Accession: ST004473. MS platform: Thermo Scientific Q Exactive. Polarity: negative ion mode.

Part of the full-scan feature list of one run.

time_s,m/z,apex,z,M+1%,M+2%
1060,226.028,3.4e5,-,-,-
1060,992.995,3.2e5,-,-,-
1060,263.149,2.8e5,-,-,-
1061,780.503,1.1e6,-,-,-
1061,143.023,1.0e6,-,-,-
1061,694.506,6.2e5,-,-,-
1061,922.973,5.6e5,-,-,-
1061,810.024,5.6e5,-,-,-
1061,633.539,4.6e5,-,-,-
1061,693.963,3.9e5,-,-,-
1061,899.013,7.0e5,-,-,-
1061,469.353,7.6e5,-,-,-
1061,770.948,4.9e5,-,-,-
1061,387.321,4.6e5,-,-,-
1061,329.987,3.5e5,-,-,-
1062,223.149,9.7e5,-,-,-
1062,652.961,4.1e5,-,-,-
1062,839.045,2.9e5,-,-,-
1062,788.990,4.5e5,-,-,-
1062,728.022,6.3e5,-,-,-
1062,981.015,3.6e5,-,-,-
1062,167.065,2.9e5,-,-,-
1063,387.262,8.9e5,-,-,-
1063,142.085,2.7e5,-,-,-
1063,563.013,1.3e6,2,44,-
1063,717.966,9.9e5,-,-,-
1063,468.710,7.1e5,-,-,-
1063,810.025,6.7e5,-,-,-
1063,932.527,6.6e5,-,-,-
1063,387.315,5.0e5,-,-,-
1063,662.009,4.2e5,-,-,-
1063,562.971,4.2e5,-,-,-
1063,838.983,3.2e5,-,-,-
1063,645.517,1.4e6,-,-,-
1063,838.544,8.2e5,-,-,-
1063,305.223,7.7e5,-,-,-
1063,685.976,5.4e5,-,-,-
1063,706.986,4.2e5,-,-,-
1063,870.993,4.1e5,-,-,-
1063,893.953,3.7e5,-,-,-
1063,940.514,3.7e5,-,-,-
1063,824.996,3.5e5,-,-,-
1063,848.957,3.1e5,-,-,-
1064,223.145,7.5e5,-,-,-
1064,920.045,6.3e5,2,62,-
1064,922.973,4.9e5,-,-,-
1064,522.011,3.7e5,-,-,-
1064,97.027,3.5e5,-,-,-
1064,643.979,3.3e5,-,-,-
1064,183.014,3.2e5,-,-,-
1064,735.007,1.7e6,-,-,-
1064,961.047,1.7e6,1,40,-
1064,694.005,1.5e6,-,-,-
1064,222.894,1.0e6,-,-,-
1064,624.484,8.2e5,-,-,-
1064,769.023,7.5e5,-,-,-
1064,891.526,7.3e5,-,-,-
1064,799.047,7.2e5,-,-,-
1064,635.992,6.4e5,-,-,-
1064,781.004,5.5e5,-,-,-
1064,665.985,5.3e5,-,-,-
1064,795.976,4.9e5,-,-,-
1064,673.028,4.8e5,-,-,-
1064,783.996,4.7e5,-,-,-
1064,660.989,3.3e5,-,-,-
1064,176.984,3.2e5,-,-,-
1064,765.030,2.9e5,-,-,-
1064,653.504,6.3e5,-,-,-
1064,846.531,4.7e5,-,-,-
1064,992.994,4.3e5,-,-,-
1064,551.445,4.1e5,-,-,-
1064,978.024,3.4e5,-,-,-
1065,687.021,5.9e5,-,-,-
1065,944.507,5.3e5,-,-,-
1065,469.418,2.8e5,-,-,-
1065,305.226,8.8e5,-,-,-
1065,521.970,3.9e5,-,-,-
1065,969.034,3.7e5,-,-,-
1065,139.730,2.8e5,-,-,-
1065,387.268,1.6e6,-,-,-
1065,469.351,7.8e5,-,-,-
1065,106.041,7.1e5,-,-,-
1065,973.527,4.3e5,-,-,-
1065,887.532,3.8e5,-,-,-
1065,905.012,3.6e5,-,-,-
1065,703.013,3.2e5,-,-,-
1066,755.975,7.4e5,1,72,-
1066,715.540,6.3e5,-,-,-
1066,140.799,6.2e5,-,-,-
1066,742.992,5.4e5,-,-,-
1066,941.014,5.1e5,-,-,-
1066,628.478,5.1e5,-,-,-
1066,759.468,3.7e5,-,-,-
1066,509.988,3.2e5,-,-,-
1066,653.003,1.4e6,-,-,-
1066,809.524,1.2e6,-,-,-
1066,788.490,5.8e5,-,-,-
1066,576.973,4.1e5,-,-,-
1066,591.993,3.6e5,-,-,-
1066,554.490,3.0e5,-,-,-
1066,705.986,1.7e6,-,-,-
1066,891.025,1.2e6,1,23,-
1066,736.008,6.2e5,-,-,-
1066,429.024,5.4e5,-,-,-
1066,493.492,3.9e5,-,-,-
1066,282.975,3.5e5,-,-,-
1066,127.997,1.6e6,-,-,-
1066,797.544,8.1e5,-,-,-
1066,82.003,6.1e5,-,-,-
1066,472.037,4.7e5,-,-,-
1066,961.549,4.4e5,-,-,-
1066,633.538,4.2e5,-,-,-
1066,927.967,3.7e5,-,-,-
1066,612.504,3.5e5,-,-,-
1066,882.475,3.2e5,-,-,-
1067,674.038,1.0e6,1,15,-
1067,756.542,8.6e5,2,54,-
1067,932.026,7.6e5,1,50,-
1067,934.952,5.1e5,-,-,-
1067,616.998,5.0e5,-,-,-
1067,885.966,4.8e5,-,-,-
1067,592.030,4.8e5,-,-,-
1067,682.525,4.2e5,-,-,-
1067,166.984,3.8e5,-,-,-
1067,767.983,3.6e5,-,-,-
1067,554.041,4.3e5,-,-,-
1067,973.027,6.4e5,-,-,-
1067,818.010,4.5e5,-,-,-
1067,262.877,3.1e5,-,-,-
1068,386.786,1.6e6,-,-,-
1068,776.510,8.0e5,-,-,-
1068,468.703,7.6e5,-,-,-
1068,682.025,5.7e5,-,-,-
1068,764.529,5.0e5,-,-,-
1068,550.621,4.6e5,-,-,-
1068,362.982,4.5e5,-,-,-
1068,115.076,3.8e5,-,-,-
1068,952.495,3.5e5,-,-,-
1068,494.995,3.1e5,-,-,-
1068,142.321,3.1e5,-,-,-
1068,747.488,8.4e5,-,-,-
1068,723.026,7.1e5,-,-,-
1068,940.012,6.7e5,-,-,-
1068,602.977,4.5e5,-,-,-
1068,823.010,3.6e5,-,-,-
1068,561.975,3.4e5,-,-,-
1068,676.993,3.3e5,-,-,-
1068,156.928,2.5e5,-,-,-
1068,817.009,1.4e6,2,66,-
1068,699.000,7.4e5,-,-,-
1068,646.019,6.6e5,-,-,-
1068,792.482,6.2e5,-,-,-
1068,741.007,5.5e5,-,-,-
1068,932.527,5.0e5,-,-,-
1068,562.972,4.7e5,-,-,-
1069,756.040,1.2e6,-,-,-
1069,651.012,9.8e5,-,-,-
1069,563.515,6.9e5,-,-,-
1069,141.066,6.7e5,-,-,-
1069,833.486,6.5e5,-,-,-
1069,899.512,5.9e5,-,-,-
1069,956.487,4.9e5,-,-,-
1069,139.725,3.3e5,-,-,-
1069,839.044,3.0e5,-,-,-
1069,142.325,3.0e5,-,-,-
1069,772.016,3.0e5,-,-,-
1069,717.045,1.3e6,-,-,-
1069,805.028,7.2e5,2,80,-
1069,769.023,5.9e5,-,-,-
1069,386.740,5.1e5,-,-,-
1069,624.983,4.6e5,-,-,-
1069,887.533,3.5e5,-,-,-
1069,969.035,3.2e5,-,-,-
1069,869.991,1.0e6,-,-,-
1069,846.030,7.0e5,1,25,-
1069,879.546,4.8e5,-,-,-
1069,662.010,4.6e5,-,-,-
1069,674.539,4.4e5,-,-,-
1069,882.474,3.3e5,-,-,-
1069,654.005,5.9e5,-,-,-
1069,897.498,4.5e5,-,-,-
1069,551.448,4.4e5,-,-,-
1069,643.979,3.8e5,-,-,-
1069,822.980,3.5e5,-,-,-
1069,963.972,3.4e5,-,-,-
1069,619.020,2.4e5,-,-,-
1070,387.270,1.6e6,-,-,-
1070,776.008,1.6e6,-,-,-
1070,838.043,1.3e6,-,-,-
1070,82.003,8.3e5,-,-,-
1070,903.507,7.0e5,-,-,-
1070,810.025,5.0e5,-,-,-
1070,859.012,3.8e5,-,-,-
1070,255.233,3.1e5,-,-,-
1070,865.998,4.2e5,-,-,-
1070,788.990,4.0e5,-,-,-
1070,833.986,3.3e5,-,-,-
1070,576.974,3.0e5,-,-,-
1070,665.485,7.2e5,-,-,-
1070,887.031,6.8e5,-,-,-
1070,870.492,6.7e5,-,-,-
1070,829.491,6.5e5,2,62,-
1070,877.977,4.5e5,-,-,-
1070,818.011,4.4e5,-,-,-
1070,911.494,4.3e5,2,111,-
1070,706.987,3.4e5,-,-,-
1070,677.466,3.1e5,-,-,-
1070,263.149,2.9e5,-,-,-
1071,758.967,9.9e5,-,-,-
1071,858.011,9.8e5,2,69,-
1071,764.027,7.5e5,-,-,-
1071,694.506,6.9e5,2,66,-
1071,977.021,6.8e5,-,-,-
1071,777.008,5.5e5,-,-,-
1071,144.024,4.9e5,-,-,-
1071,896.020,4.8e5,1,34,-
1071,128.005,4.6e5,-,-,-
1071,928.033,4.5e5,-,-,-
1071,841.472,4.2e5,-,-,-
1071,860.997,3.9e5,-,-,-
1071,292.003,2.9e5,-,-,-
1071,550.612,2.4e5,-,-,-
1071,828.990,1.5e6,-,-,-
1071,910.993,1.1e6,1,42,-
1071,735.507,9.2e5,-,-,-
1071,583.482,5.8e5,-,-,-
1071,718.468,4.5e5,-,-,-
1071,825.496,3.6e5,-,-,-
1071,612.504,3.5e5,-,-,-
1071,784.495,3.5e5,-,-,-
1071,800.470,3.5e5,-,-,-
1071,959.980,3.5e5,-,-,-
1071,870.991,3.4e5,-,-,-
1071,652.962,3.2e5,-,-,-
1071,542.479,3.1e5,-,-,-
1071,886.467,3.0e5,-,-,-
1071,167.065,2.8e5,-,-,-
1071,569.007,1.4e6,1,12,-
1071,386.778,1.1e6,-,-,-
1071,612.002,9.8e5,-,-,-
1071,223.148,9.1e5,-,-,-
1071,665.986,7.9e5,-,-,-
1071,747.989,6.2e5,-,-,-
1071,468.698,5.4e5,-,-,-
1071,101.061,3.2e5,-,-,-
1071,848.957,2.8e5,-,-,-
1072,796.476,3.7e5,-,-,-
1072,878.482,3.0e5,-,-,-
1072,748.490,2.6e5,-,-,-
1072,307.003,2.4e5,-,-,-
1072,895.018,1.6e6,-,-,-
1072,783.995,6.9e5,-,-,-
1072,386.734,4.1e5,-,-,-
1072,743.494,3.2e5,-,-,-
1072,918.980,1.7e6,1,30,-
1072,635.963,6.6e5,-,-,-
1072,766.955,4.9e5,-,-,-
1072,824.996,4.8e5,-,-,-
1072,815.017,4.4e5,-,-,-
1072,841.968,3.4e5,-,-,-
1072,906.999,3.3e5,-,-,-
1072,815.943,3.1e5,-,-,-
1072,759.469,3.0e5,-,-,-
1072,706.487,7.3e5,-,-,-
1072,756.980,3.3e5,-,-,-
1073,852.951,1.2e6,-,-,-
1073,934.953,8.5e5,-,-,-
1073,676.965,7.7e5,-,-,-
1073,742.993,7.2e5,-,-,-
1073,701.992,6.8e5,2,44,-
1073,584.980,6.6e5,-,-,-
1073,643.950,5.7e5,-,-,-
1073,660.990,5.6e5,-,-,-
1073,673.472,5.2e5,-,-,-
1073,725.953,5.0e5,-,-,-
1073,803.962,4.4e5,-,-,-
1073,733.940,3.7e5,-,-,-
1073,619.989,3.6e5,-,-,-
1073,632.471,3.2e5,-,-,-
1073,713.972,8.9e5,2,52,-
1073,338.969,7.6e5,-,-,-
1073,795.975,7.0e5,-,-,-
1073,158.995,7.0e5,-,-,-
1073,501.981,6.9e5,-,-,-
1073,721.958,5.7e5,-,-,-
1073,626.944,4.7e5,-,-,-
1073,942.940,4.6e5,-,-,-
1073,549.965,4.3e5,-,-,-
1073,950.927,4.0e5,-,-,-
1073,602.949,3.8e5,-,-,-
1073,388.984,3.8e5,-,-,-
1073,748.986,3.7e5,-,-,-
1073,403.257,3.3e5,-,-,-
1073,387.321,2.9e5,-,-,-
1073,763.462,2.7e5,-,-,-
1073,568.985,1.5e6,1,10,-
1073,598.955,1.4e6,-,-,-
1073,631.970,1.1e6,-,-,-
1073,502.976,7.5e5,-,-,-
1073,650.986,7.5e5,-,-,-
1073,684.952,5.6e5,-,-,-
1073,666.984,4.9e5,-,-,-
1073,860.937,4.5e5,-,-,-
1073,730.930,4.0e5,-,-,-
1073,622.974,3.4e5,-,-,-
1073,553.960,2.9e5,-,-,-
1073,420.954,2.6e5,-,-,-
1073,714.959,2.4e5,-,-,-
1073,854.017,2.3e5,-,-,-
1074,755.976,7.7e5,-,-,-
1074,786.922,5.8e5,-,-,-
1074,389.291,5.4e5,-,-,-
1074,647.944,4.8e5,-,-,-
1074,868.925,4.6e5,-,-,-
1074,807.956,4.1e5,-,-,-
1074,729.946,3.9e5,-,-,-
1074,958.914,3.6e5,-,-,-
1074,794.966,3.5e5,-,-,-
1074,823.930,3.1e5,-,-,-
1074,611.961,3.0e5,-,-,-
1074,767.455,2.9e5,-,-,-
1074,651.965,2.8e5,-,-,-
1074,819.936,2.7e5,-,-,-
1074,651.938,2.7e5,-,-,-
1074,402.737,2.6e5,-,-,-
1074,680.958,1.3e6,1,24,20
1074,541.979,1.0e6,-,-,-
1074,584.959,7.8e5,-,-,-
1074,606.998,6.7e5,-,-,-
1074,696.932,6.6e5,-,-,-
1074,639.956,6.4e5,-,-,-
1074,712.964,4.4e5,-,-,-
1074,542.967,4.4e5,-,-,-
1074,618.951,3.8e5,1,62,-
1074,692.939,3.6e5,-,-,-
1074,614.929,3.3e5,-,-,-
1074,646.934,3.2e5,-,-,-
1074,468.946,2.9e5,-,-,-
1074,644.451,2.8e5,-,-,-
1074,139.729,2.8e5,-,-,-
1074,734.935,2.7e5,-,-,-
1074,893.951,2.4e5,-,-,-
1074,591.468,3.3e5,-,-,-
1074,666.960,2.9e5,-,-,-
1074,570.962,2.7e5,-,-,-
1074,578.946,2.5e5,-,-,-
1075,462.938,9.6e5,-,-,-
1075,540.970,8.6e5,-,-,-
1075,544.941,7.0e5,-,-,-
1075,548.957,6.5e5,-,-,-
1075,486.982,6.4e5,-,-,-
1075,362.988,6.4e5,-,-,-
1075,674.949,4.7e5,-,-,-
1075,520.973,4.2e5,-,-,-
1075,778.935,4.0e5,-,-,-
1075,728.938,3.4e5,-,-,-
1075,555.114,3.1e5,-,-,-
1075,540.912,3.0e5,-,-,-
1075,404.979,3.0e5,-,-,-
1075,876.913,2.6e5,-,-,-
1075,690.923,2.5e5,-,-,-
1075,642.917,2.4e5,-,-,-
1075,722.460,2.3e5,-,-,-
1075,458.967,1.7e6,-,-,-
1075,294.961,1.4e6,-,-,-
1075,78.959,1.3e6,-,-,-
1075,254.968,1.2e6,-,-,-
1075,516.951,8.0e5,-,-,-
1075,434.948,6.8e5,-,-,-
1075,704.919,5.7e5,-,-,-
1075,473.111,5.3e5,-,-,-
1075,622.916,4.4e5,-,-,-
1075,599.957,3.1e5,-,-,-
1075,502.957,3.0e5,-,-,-
1075,181.087,2.7e5,-,-,-
1075,569.963,2.6e5,-,-,-
1075,708.946,2.6e5,-,-,-
1075,610.937,2.5e5,-,-,-
1075,608.920,2.2e5,-,-,-
1075,320.818,2.2e5,-,-,-
1075,494.970,2.1e5,-,-,-
1075,460.965,2.1e5,-,-,-
1075,380.935,1.3e6,-,-,-
1075,524.938,1.3e6,1,20,-
1075,630.960,5.7e5,-,-,-
1075,489.085,3.5e5,-,-,-
1075,756.951,2.8e5,-,-,-
1075,526.993,2.3e5,-,-,-
1076,122.022,5.7e5,-,-,-
1076,561.947,3.7e5,-,-,-
1076,396.909,3.5e5,-,-,-
1076,378.962,3.0e5,-,-,-
1076,560.915,3.0e5,-,-,-
1076,255.233,2.7e5,-,-,-
1076,99.038,2.7e5,-,-,-
1076,600.933,2.6e5,-,-,-
1076,223.150,2.6e5,-,-,-
1076,648.928,2.4e5,-,-,-
1076,142.975,2.4e5,-,-,-
1076,576.973,2.4e5,-,-,-
